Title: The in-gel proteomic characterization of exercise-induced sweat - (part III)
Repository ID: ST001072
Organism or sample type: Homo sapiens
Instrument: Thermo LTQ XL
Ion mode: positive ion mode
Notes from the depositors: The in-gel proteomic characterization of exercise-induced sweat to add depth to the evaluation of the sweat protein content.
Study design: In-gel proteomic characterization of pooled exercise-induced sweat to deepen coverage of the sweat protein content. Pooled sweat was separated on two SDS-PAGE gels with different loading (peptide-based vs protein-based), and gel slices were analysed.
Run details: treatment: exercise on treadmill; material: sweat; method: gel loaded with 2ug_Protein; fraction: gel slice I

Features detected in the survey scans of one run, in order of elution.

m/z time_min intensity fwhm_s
447.011 21.36 1.1e5 273
484.065 21.46 3.3e5 132
572.997 21.46 2.8e5 118
857.101 21.46 7.5e4 155
509.109 21.46 6.3e4 77
437.052 21.59 1.7e5 132
937.496 21.59 1.0e5 22
904.116 21.59 9.0e4 117
467.017 21.59 7.7e4 259
903.014 21.59 6.2e4 103
772.335 21.83 9.9e5 22
993.047 21.83 2.9e5 215
679.639 21.83 2.5e5 22
1158.501 21.83 2.4e5 30
917.028 21.83 1.7e5 234
1333.187 21.83 9.7e4 207
485.980 21.83 8.5e4 266
923.018 21.83 8.4e4 111
1413.100 21.83 8.3e4 77
443.039 21.95 5.6e6 260
885.072 21.95 6.2e5 221
865.092 21.95 5.6e5 213
931.004 21.95 1.0e5 207
1335.083 21.95 1.0e5 195
1337.083 21.95 8.8e4 207
1314.070 21.95 6.3e4 175
462.084 22.08 5.9e5 140
777.007 22.08 3.6e5 22
865.056 22.08 3.3e5 213
1281.183 22.08 3.2e5 182
1165.510 22.08 1.2e5 22
435.073 22.08 1.1e5 152
708.137 22.08 8.1e4 83
899.161 22.08 7.0e4 117
1166.010 22.08 6.9e4 22
678.779 22.20 3.8e6 22
1356.551 22.20 6.1e5 22
689.396 22.20 3.7e5 30
1092.441 22.20 3.5e5 27
894.019 22.20 2.7e5 207
